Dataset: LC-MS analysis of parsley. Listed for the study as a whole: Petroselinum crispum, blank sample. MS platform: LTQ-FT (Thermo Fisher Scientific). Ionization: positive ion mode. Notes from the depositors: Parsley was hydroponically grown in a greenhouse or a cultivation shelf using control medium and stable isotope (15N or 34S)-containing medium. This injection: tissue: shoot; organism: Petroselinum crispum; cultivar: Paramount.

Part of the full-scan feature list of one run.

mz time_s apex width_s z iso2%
266.2326 2777 2.2e4 29 - -
475.2190 2780 6.6e4 19 - -
492.2439 2780 3.5e4 23 - -
199.9876 2780 2.3e4 16 - -
611.2341 2784 1.4e5 17 - -
873.2107 2784 1.3e5 14 - -
609.2187 2784 8.0e4 17 1 -
725.1585 2784 7.1e4 13 - -
360.1663 2784 4.7e4 13 - -
993.2890 2787 1.9e5 18 1 -
783.1974 2787 1.3e5 21 - -
474.2908 2787 7.0e4 17 - -
661.3471 2787 6.2e4 18 - -
506.2247 2787 5.3e4 18 - -
628.2616 2787 5.0e4 18 - -
411.1291 2790 1.5e5 21 1 -
462.2339 2790 9.8e4 18 - -
503.1917 2790 6.5e4 18 - -
677.1909 2790 4.8e4 14 - -
474.1974 2790 2.0e4 35 - -
467.2855 2794 1.1e5 18 1 -
599.3033 2794 9.4e4 14 - -
606.4055 2794 6.7e4 18 - -
771.3996 2794 4.9e4 42 - -
476.2208 2794 2.8e4 21 - -
467.0950 2794 2.7e4 21 - -
583.3285 2794 2.7e4 18 - -
497.2176 2798 1.7e5 17 - -
459.2617 2798 1.4e5 17 - -
695.2922 2798 1.1e5 24 - -
463.1232 2798 1.0e5 18 - -
1023.2976 2798 9.7e4 14 - -
481.2445 2798 6.8e4 17 - -
531.3010 2798 4.8e4 14 - -
520.3138 2798 2.6e4 14 - -
562.2134 2804 1.7e5 23 1 -
545.1886 2804 5.5e4 14 - -
610.3083 2804 4.9e4 14 - -
1066.3139 2804 2.6e4 15 - -
700.3813 2804 2.5e4 23 - -
589.1921 2808 1.2e5 20 1 -
612.2496 2808 8.0e4 15 1 -
903.2182 2808 6.6e4 44 - -
624.2300 2808 5.1e4 15 - -
425.0928 2808 4.0e4 23 - -
430.1346 2812 7.1e4 22 - -
653.2830 2812 1.9e4 39 - -
539.3617 2812 1.7e4 32 - -
813.2089 2817 1.8e5 18 1 -
398.2176 2817 1.6e5 22 - -
845.4382 2817 9.6e4 21 1 -
1261.3150 2817 9.4e4 13 - -
417.1748 2817 2.4e4 21 - -
489.3428 2817 2.1e4 25 - -
508.2392 2821 6.7e4 17 - -
467.2851 2821 6.5e4 17 - -
388.1606 2821 5.1e4 17 - -
432.2604 2821 2.5e4 17 - -
785.3802 2826 2.5e4 46 - -
570.3110 2826 2.0e4 28 - -
305.2465 2826 1.9e4 28 - -
323.2585 2826 1.9e4 28 - -
538.3601 2829 6.6e4 32 - -
553.2847 2829 3.6e4 24 - -
595.0338 2829 2.7e4 28 - -
860.4473 2829 2.5e4 28 - -
594.9293 2829 1.7e4 36 - -
594.9635 2829 1.6e4 35 - -
605.3747 2833 1.8e5 18 - -
518.3162 2833 4.7e4 14 - -
643.3349 2833 4.5e4 14 - -
650.4325 2833 3.4e4 14 - -
594.2725 2836 6.7e4 14 - -
475.2174 2836 2.7e4 14 - -
686.1984 2836 2.1e4 54 - -
769.3887 2836 2.0e4 25 - -
524.3517 2836 1.7e4 47 - -
541.2442 2840 2.0e5 18 1 -
548.3478 2840 1.3e5 18 1 -
498.2546 2840 1.1e5 14 - -
669.1665 2840 5.4e4 28 - -
449.1084 2840 5.0e4 14 - -
465.1386 2840 5.0e4 11 - -
632.2525 2840 4.7e4 18 1 -
395.1908 2840 2.8e4 28 - -
537.1248 2840 2.7e4 39 - -
716.4084 2840 2.3e4 58 - -
457.2073 2840 1.9e4 14 - -
591.3401 2840 1.8e4 28 - -
663.3579 2840 1.7e4 36 - -
477.1970 2840 1.6e4 18 - -
535.1086 2844 1.9e5 18 1 -
339.0921 2844 9.1e4 22 - -
415.1716 2844 8.1e4 18 - -
635.2718 2844 6.1e4 83 1 -
525.2688 2844 5.6e4 18 - -
729.2758 2844 4.0e4 22 - -
435.2071 2844 2.7e4 18 - -
1245.3174 2847 1.1e5 17 1 -
492.2446 2847 8.9e4 25 - -
783.1945 2847 5.4e4 14 - -
784.4360 2851 1.8e5 14 1 -
1051.2544 2851 7.1e4 14 - -
476.2498 2854 1.0e5 19 1 -
477.1400 2854 5.9e4 19 - -
566.3172 2854 4.6e4 24 - -
701.3576 2854 3.9e4 14 - -
663.2670 2858 8.4e4 21 - -
1215.3006 2858 5.3e4 48 1 -
519.1148 2858 4.6e4 17 - -
609.3494 2858 3.6e4 21 - -
437.2207 2858 2.1e4 44 - -
479.1184 2862 1.5e5 32 1 -
593.2782 2862 9.2e4 18 - -
592.2232 2862 5.6e4 21 - -
421.1702 2862 2.5e4 21 - -
509.1310 2862 2.1e4 25 - -
451.0875 2868 1.3e5 18 - -
525.3634 2868 9.6e4 22 1 -
823.2654 2868 9.4e4 14 - -
459.1500 2868 6.9e4 18 - -
468.1134 2868 5.5e4 18 - -
698.1654 2868 4.7e4 22 - -
550.3227 2868 4.6e4 18 - -
476.1773 2868 4.0e4 26 - -
609.2238 2868 1.9e4 29 - -
375.1547 2872 8.8e4 18 - -
342.2305 2872 8.5e4 18 - -
523.3482 2872 6.6e4 37 - -
649.4006 2872 5.9e4 18 1 -
388.1610 2872 3.5e4 18 - -
948.4655 2872 2.7e4 34 - -
931.4342 2876 3.4e4 36 - -
585.2706 2880 1.8e5 16 - -
636.3806 2880 1.0e5 19 - -
1083.2649 2880 9.3e4 20 - -
399.1654 2880 7.0e4 23 - -
677.2834 2880 6.7e4 19 1 -
828.4629 2880 5.8e4 16 - -
693.2778 2880 3.6e4 20 - -
608.3691 2880 2.6e4 15 - -
425.0919 2880 2.2e4 36 - -
681.1683 2884 1.7e5 15 1 -
464.2491 2884 1.2e5 18 - -
592.3745 2884 1.2e5 15 - -
542.2238 2884 9.9e4 15 - -
578.2088 2884 4.8e4 15 - -
688.2842 2884 4.3e4 15 - -
432.1869 2884 3.8e4 26 - -
683.3885 2884 1.9e4 34 - -
486.2552 2888 2.0e5 14 1 -
507.1855 2888 1.2e5 18 - -
436.2187 2888 7.9e4 21 - -
339.0921 2888 7.8e4 18 - -
492.2450 2888 5.3e4 14 - -
724.1448 2888 3.6e4 17 - -
521.3327 2888 3.5e4 18 - -
521.1300 2891 1.7e5 13 - -
650.9803 2900 1.4e5 28 2 -
654.3086 2900 6.0e4 37 - -
650.9250 2903 1.2e5 28 2 -
130.2344 2903 1.1e5 24 - -
650.8831 2903 1.0e5 28 - -
325.8335 2903 5.3e4 24 - -
650.3120 2903 3.9e4 34 - -
653.0587 2903 3.8e4 24 - -
650.3498 2903 3.2e4 24 - -
651.9673 2903 2.9e4 35 3 -
650.3919 2906 3.9e4 25 - -
650.2697 2906 3.7e4 24 - -
651.9250 2906 3.0e4 24 - -
130.4354 2906 2.8e4 28 - -
648.1945 2906 2.4e4 18 - -
651.3925 2909 1.4e5 24 - -
650.1859 2909 5.0e4 25 - -
650.4740 2909 4.4e4 31 - -
271.0597 2909 4.1e4 18 - -
652.7456 2909 2.4e4 16 - -
652.6225 2909 2.2e4 22 - -
519.1119 2912 5.4e4 23 - -
650.1189 2912 4.0e4 18 - -
523.3482 2915 9.4e4 23 - -
519.1173 2915 4.9e4 35 - -
463.2378 2915 3.3e4 13 - -
636.4010 2919 1.8e5 13 1 -
652.3947 2919 6.8e4 16 - -
629.2973 2919 6.1e4 13 - -
680.4121 2919 5.7e4 13 - -
207.1017 2919 4.0e4 24 - -
520.3135 2919 3.1e4 13 - -
1305.3349 2922 3.6e4 20 - -
787.3604 2925 8.4e4 17 - -
542.2243 2925 3.9e4 13 - -
789.2987 2925 3.1e4 17 - -
548.2347 2928 1.9e5 21 - -
535.1078 2932 9.9e4 18 - -
754.4802 2936 1.2e5 15 - -
721.1958 2936 5.5e4 20 - -
557.1506 2936 4.9e4 14 - -
710.4527 2936 3.7e4 15 - -
